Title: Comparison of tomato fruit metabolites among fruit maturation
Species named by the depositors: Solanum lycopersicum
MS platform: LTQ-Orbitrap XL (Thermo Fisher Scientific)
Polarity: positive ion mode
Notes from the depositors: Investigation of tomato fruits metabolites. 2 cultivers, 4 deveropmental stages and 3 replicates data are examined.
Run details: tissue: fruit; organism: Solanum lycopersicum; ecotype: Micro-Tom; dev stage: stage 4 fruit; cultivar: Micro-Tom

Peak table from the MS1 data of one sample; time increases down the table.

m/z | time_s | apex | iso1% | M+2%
643.312 | 1161 | 4.4e4 | 87 | -
812.443 | 1161 | 4.1e4 | - | -
235.185 | 1161 | 4.0e4 | - | -
343.102 | 1162 | 8.5e4 | - | -
209.117 | 1162 | 4.1e4 | - | -
568.239 | 1164 | 2.1e5 | 25 | -
181.050 | 1164 | 5.1e4 | - | -
231.106 | 1164 | 5.0e4 | - | -
235.186 | 1164 | 4.7e4 | - | -
172.097 | 1164 | 4.6e4 | - | -
168.066 | 1164 | 4.5e4 | - | -
378.025 | 1164 | 4.2e4 | - | -
636.286 | 1164 | 4.1e4 | - | -
505.134 | 1165 | 2.1e5 | 32 | -
325.092 | 1165 | 1.3e5 | 15 | -
516.207 | 1165 | 6.0e4 | - | -
163.039 | 1165 | 5.9e4 | - | -
743.325 | 1165 | 5.7e4 | 34 | -
619.259 | 1165 | 5.4e4 | - | -
236.092 | 1166 | 2.0e5 | - | -
186.076 | 1166 | 1.2e5 | - | -
218.081 | 1166 | 1.2e5 | - | -
237.087 | 1166 | 1.2e5 | - | -
144.066 | 1166 | 9.0e4 | - | -
182.081 | 1166 | 8.6e4 | - | -
252.087 | 1166 | 8.1e4 | - | -
170.081 | 1166 | 5.8e4 | - | -
407.091 | 1166 | 5.4e4 | - | -
433.113 | 1166 | 5.0e4 | - | -
235.060 | 1166 | 4.7e4 | - | -
157.050 | 1166 | 4.4e4 | - | -
325.143 | 1166 | 4.1e4 | - | -
538.228 | 1168 | 2.9e5 | 27 | -
503.191 | 1168 | 2.2e5 | 28 | -
243.086 | 1168 | 1.1e5 | - | -
1189.325 | 1168 | 4.3e4 | - | -
639.130 | 1169 | 5.7e4 | - | -
617.148 | 1169 | 5.5e4 | - | -
327.466 | 1169 | 5.1e4 | - | -
260.149 | 1171 | 4.3e4 | - | -
225.076 | 1174 | 8.8e4 | - | -
832.230 | 1175 | 6.2e4 | 43 | -
492.244 | 1177 | 8.9e4 | 28 | -
1432.659 | 1177 | 7.1e4 | 68 | -
235.176 | 1177 | 4.3e4 | - | -
976.511 | 1178 | 2.3e5 | 49 | 14
462.227 | 1178 | 1.8e5 | 19 | -
1030.522 | 1178 | 4.2e4 | - | -
253.180 | 1178 | 3.9e4 | - | -
542.288 | 1180 | 1.1e5 | 50 | -
610.395 | 1180 | 1.0e5 | 49 | -
1066.543 | 1180 | 6.6e4 | 66 | -
476.249 | 1180 | 5.0e4 | - | -
652.405 | 1182 | 2.3e5 | 46 | -
325.113 | 1182 | 2.2e5 | 14 | -
554.780 | 1182 | 1.0e5 | 62 | -
125.986 | 1182 | 7.9e4 | - | -
635.807 | 1182 | 6.8e4 | - | -
657.789 | 1182 | 5.2e4 | 64 | -
662.262 | 1182 | 4.6e4 | 99 | -
487.166 | 1182 | 4.1e4 | - | -
1120.729 | 1182 | 3.9e4 | - | -
1270.607 | 1184 | 3.4e5 | 63 | 25
549.278 | 1184 | 9.4e4 | 66 | -
171.102 | 1184 | 6.8e4 | - | -
624.374 | 1184 | 6.1e4 | 37 | -
122.096 | 1186 | 1.5e5 | - | -
517.134 | 1186 | 1.4e5 | 32 | -
167.013 | 1186 | 8.6e4 | - | -
199.180 | 1186 | 8.1e4 | - | -
290.196 | 1186 | 7.8e4 | - | -
177.034 | 1186 | 5.9e4 | - | -
246.170 | 1186 | 5.6e4 | - | -
448.254 | 1186 | 5.5e4 | - | -
288.180 | 1186 | 5.0e4 | - | -
274.201 | 1186 | 4.6e4 | - | -
132.004 | 1186 | 4.5e4 | - | -
225.112 | 1186 | 4.0e4 | - | -
1182.351 | 1188 | 1.3e5 | 51 | 24
554.150 | 1188 | 6.5e4 | - | -
283.154 | 1188 | 5.6e4 | - | -
839.335 | 1188 | 4.9e4 | - | -
327.447 | 1188 | 4.2e4 | - | -
465.139 | 1190 | 2.4e5 | 29 | -
303.086 | 1190 | 9.6e4 | - | -
151.035 | 1190 | 4.1e4 | - | -
665.282 | 1192 | 1.7e5 | 37 | -
857.345 | 1192 | 1.1e5 | 48 | -
274.165 | 1192 | 4.9e4 | - | -
199.187 | 1192 | 4.7e4 | - | -
507.150 | 1194 | 3.4e5 | 23 | -
466.228 | 1194 | 3.0e5 | 18 | -
625.176 | 1194 | 2.3e5 | 36 | -
524.176 | 1194 | 2.0e5 | 24 | -
284.018 | 1194 | 1.6e5 | - | -
151.096 | 1194 | 9.1e4 | - | -
724.339 | 1194 | 7.6e4 | 72 | -
318.191 | 1194 | 7.4e4 | - | -
163.039 | 1194 | 6.4e4 | - | -
645.310 | 1194 | 6.2e4 | 71 | -
